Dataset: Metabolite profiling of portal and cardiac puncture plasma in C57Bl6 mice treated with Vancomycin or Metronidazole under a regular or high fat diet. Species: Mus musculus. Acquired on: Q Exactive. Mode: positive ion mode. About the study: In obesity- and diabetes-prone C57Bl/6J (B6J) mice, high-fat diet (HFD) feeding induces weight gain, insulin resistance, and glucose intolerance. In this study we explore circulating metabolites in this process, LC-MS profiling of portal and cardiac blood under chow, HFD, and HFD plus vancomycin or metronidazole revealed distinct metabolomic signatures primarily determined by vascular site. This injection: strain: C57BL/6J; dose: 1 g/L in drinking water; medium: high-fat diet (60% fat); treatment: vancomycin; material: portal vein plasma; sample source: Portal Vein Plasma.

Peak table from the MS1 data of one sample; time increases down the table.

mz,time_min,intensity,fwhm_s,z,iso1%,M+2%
177.099,8.51,3.2e5,3,-,-,-
211.104,8.51,2.1e5,2,-,-,-
214.058,8.52,1.8e6,2,1,7,7
292.203,8.52,9.4e5,4,2,29,-
220.065,8.52,3.8e5,4,1,10,-
245.074,8.52,2.7e5,30,-,-,-
562.339,8.53,9.7e5,9,2,56,-
301.209,8.53,1.8e5,4,2,28,-
146.080,8.54,5.6e5,4,1,11,-
387.305,8.55,1.9e5,3,1,20,-
132.101,8.56,3.3e5,68,-,-,-
181.987,8.57,2.2e5,12,-,-,-
153.570,8.57,7.1e5,2,2,11,-
343.085,8.58,5.7e5,4,1,20,10
288.103,8.58,2.5e5,4,1,21,-
123.080,8.58,2.5e5,28,-,-,-
327.111,8.58,8.0e5,4,1,18,4
194.095,8.58,1.7e5,4,2,25,-
173.582,8.59,2.4e6,4,2,19,-
154.067,8.59,1.9e5,4,2,24,-
144.555,8.59,1.9e5,2,-,-,-
173.091,8.59,2.8e5,4,1,10,-
75.099,8.61,5.9e5,47,-,-,-
198.086,8.61,3.8e5,3,1,11,-
355.009,8.61,4.4e5,6,1,12,56
216.062,8.62,7.8e5,4,1,7,-
221.168,8.63,1.3e6,4,2,25,-
359.004,8.63,1.6e5,5,1,20,-
584.352,8.65,9.9e5,10,2,55,-
245.159,8.65,2.7e5,4,1,11,-
256.211,8.66,7.1e5,3,1,12,-
253.182,8.66,2.4e5,5,2,33,-
296.043,8.66,1.6e5,9,-,-,-
105.073,8.66,1.6e5,3,-,-,-
94.044,8.67,1.8e5,1,-,-,-
261.142,8.67,1.7e5,3,-,-,-
112.005,8.67,1.8e5,2,-,-,-
102.127,8.68,2.1e6,13,-,-,-
116.070,8.68,5.4e5,20,-,-,-
284.206,8.68,3.9e5,5,2,32,-
205.119,8.68,2.3e5,2,-,-,-
110.008,8.69,1.5e6,2,1,5,18
152.035,8.69,1.3e6,7,1,11,-
192.061,8.69,9.9e5,7,-,-,-
94.044,8.69,3.4e5,1,-,-,-
128.018,8.69,1.9e6,6,1,15,-
277.120,8.69,1.7e5,4,-,-,-
244.211,8.70,2.4e6,3,1,13,-
276.117,8.70,1.2e6,4,-,-,-
169.045,8.70,1.1e6,8,1,5,18
130.016,8.70,2.7e5,6,-,-,-
194.059,8.70,1.6e5,4,-,-,-
85.028,8.71,4.8e5,4,-,-,-
111.009,8.71,2.3e5,6,-,-,-
265.014,8.71,2.3e5,5,-,-,-
153.032,8.71,1.6e6,7,1,6,3
146.979,8.71,2.5e5,24,-,-,-
205.120,8.72,9.1e5,3,-,-,-
217.103,8.72,2.1e5,26,-,-,-
226.103,8.72,5.8e5,3,-,-,-
144.981,8.72,4.3e5,29,-,-,-
354.009,8.72,1.8e5,5,-,-,-
145.049,8.73,4.5e5,5,1,7,-
196.153,8.74,2.5e5,33,-,-,-
231.096,8.74,1.9e5,4,-,-,-
562.339,8.74,2.9e5,7,1,33,-
239.147,8.74,2.6e5,33,-,-,-
353.007,8.76,2.9e5,4,-,-,-
171.148,8.76,5.9e5,12,1,13,-
148.132,8.76,4.9e5,4,-,-,-
370.997,8.76,4.1e5,5,-,-,-
129.065,8.76,4.1e5,4,-,-,-
272.206,8.76,2.8e5,4,-,-,-
262.163,8.77,1.8e6,3,1,11,-
248.147,8.77,1.4e6,3,1,14,-
606.365,8.77,1.1e6,10,2,58,-
188.034,8.78,2.0e5,4,-,-,-
166.052,8.78,1.7e6,5,-,-,-
102.127,8.79,1.9e6,3,-,-,-
159.075,8.79,5.0e5,4,1,8,-
110.008,8.79,5.0e5,1,-,-,-
104.106,8.80,5.2e5,2,-,-,-
147.120,8.81,1.7e6,4,1,3,-
296.043,8.81,1.7e5,8,-,-,-
125.985,8.81,1.7e6,1,-,-,-
132.137,8.81,1.5e5,4,-,-,-
102.127,8.83,2.0e6,3,-,-,-
84.959,8.83,5.8e5,2,-,-,-
221.168,8.85,2.9e5,3,2,22,-
84.959,8.86,9.5e5,1,-,-,-
584.352,8.86,3.7e5,6,1,25,-
117.138,8.87,1.6e5,29,-,-,-
239.062,8.88,2.7e5,4,-,-,-
159.952,8.89,1.6e5,4,-,-,-
628.879,8.89,7.6e5,7,2,45,-
102.033,8.89,4.8e5,4,-,-,-
145.169,8.89,3.6e5,75,-,-,-
129.978,8.89,2.9e5,10,-,-,-
200.067,8.89,2.5e5,2,-,-,-
184.093,8.90,2.4e6,4,1,11,-
163.109,8.90,2.2e6,4,-,-,-
323.215,8.90,1.3e6,2,1,18,-
189.086,8.90,3.8e5,4,-,-,-
125.020,8.90,1.8e5,2,-,-,-
102.054,8.90,1.6e5,3,-,-,-
248.147,8.90,7.3e5,6,1,22,-
628.377,8.91,1.2e6,9,-,-,-
111.038,8.91,6.7e5,4,-,-,-
240.179,8.91,3.1e5,38,-,-,-
345.197,8.91,2.9e5,2,-,-,-
232.927,8.91,1.8e5,2,-,-,-
84.959,8.91,1.6e6,5,-,-,-
122.546,8.91,4.7e5,8,-,-,-
103.038,8.91,2.0e5,1,-,-,-
296.968,8.92,2.4e5,7,-,-,-
606.365,8.92,1.7e5,2,-,-,-
152.946,8.92,5.4e5,14,-,-,-
90.525,8.92,2.3e5,3,-,-,-
100.075,8.92,2.2e5,12,-,-,-
584.854,8.92,2.1e5,2,-,-,-
273.953,8.92,1.8e5,10,-,-,-
300.200,8.92,1.6e5,3,-,-,-
176.127,8.93,1.5e5,3,-,-,-
255.942,8.93,2.3e5,10,-,-,-
141.065,8.94,1.0e6,6,-,-,-
142.026,8.94,5.7e5,11,-,-,-
99.531,8.94,2.3e5,7,-,-,-
143.996,8.94,2.0e6,16,1,5,-
171.005,8.94,2.1e5,8,-,-,-
170.957,8.94,1.7e5,9,-,-,-
243.181,8.95,6.8e5,4,2,40,-
111.038,8.95,6.0e5,5,-,-,-
103.130,8.95,2.0e5,10,-,-,-
86.096,8.95,1.7e5,2,-,-,-
185.022,8.96,1.2e6,11,1,6,-
176.163,8.96,5.6e5,4,-,-,-
193.973,8.96,4.5e5,13,-,-,-
606.365,8.96,3.3e5,8,-,-,-
296.043,8.96,1.8e5,7,-,-,-
208.038,8.97,1.2e6,7,1,8,-
171.148,8.98,6.4e5,26,-,-,-
341.288,8.99,4.3e5,4,1,27,-
173.077,8.99,4.1e5,8,1,9,-
245.074,8.99,2.3e5,8,-,-,-
119.089,8.99,5.8e5,1,-,-,-
139.122,9.00,3.8e5,34,1,10,-
606.867,9.00,2.4e5,8,-,-,-
214.084,9.01,2.0e5,2,-,-,-
84.959,9.03,1.2e6,1,-,-,-
650.390,9.03,1.0e6,7,2,67,-
127.122,9.04,4.0e5,4,1,8,-
116.070,9.04,3.5e5,10,-,-,-
119.092,9.05,3.8e5,5,-,-,-
273.119,9.07,3.8e5,3,-,-,-
119.083,9.07,2.1e6,5,-,-,-
156.041,9.07,1.0e6,8,-,-,-
259.150,9.07,2.3e5,3,-,-,-
191.174,9.08,1.6e5,2,-,-,-
119.091,9.08,7.2e5,4,-,-,-
294.211,9.09,4.7e5,3,-,-,-
118.096,9.10,4.1e5,2,-,-,-
173.091,9.11,2.1e5,3,-,-,-
276.201,9.12,1.5e6,4,1,17,-
628.377,9.12,3.1e5,9,-,-,-
628.879,9.13,2.2e5,6,-,-,-
122.546,9.14,1.1e6,1,-,-,-
102.127,9.14,2.0e6,11,-,-,-
159.123,9.15,1.3e6,5,1,6,-
84.959,9.15,7.4e5,11,-,-,-
672.905,9.15,4.9e5,7,2,45,-
141.113,9.15,2.5e5,5,-,-,-
143.996,9.15,1.0e6,18,-,-,-
214.084,9.16,2.0e5,1,-,-,-
672.403,9.16,8.2e5,8,1,27,-
173.077,9.17,3.4e5,11,-,-,-
278.217,9.17,3.0e5,4,-,-,-
243.181,9.17,2.2e5,3,-,-,-
162.111,9.20,2.0e6,14,-,-,-
75.099,9.20,5.4e5,11,-,-,-
229.117,9.20,2.9e5,6,1,12,-
217.103,9.20,1.6e5,23,-,-,-
296.043,9.21,1.9e5,9,-,-,-
214.084,9.21,1.6e5,2,-,-,-
650.390,9.24,3.0e5,10,-,-,-
174.134,9.24,2.5e5,4,-,-,-
241.029,9.24,9.7e5,5,1,7,10
217.153,9.24,1.5e5,4,1,15,-
140.606,9.26,7.4e5,4,-,-,-
279.202,9.26,5.1e5,4,1,13,-
116.070,9.26,4.3e5,6,-,-,-
102.127,9.27,1.8e6,1,-,-,-
112.086,9.27,1.3e6,2,-,-,-
110.581,9.27,2.0e5,4,-,-,-
469.291,9.28,1.7e5,7,-,-,-
112.086,9.28,1.1e6,2,1,7,-
371.210,9.28,2.0e5,3,-,-,-
349.228,9.29,1.4e6,3,1,15,-
197.100,9.29,1.1e6,4,1,7,-
176.115,9.29,1.0e6,5,1,8,-
158.091,9.29,2.0e5,5,-,-,-
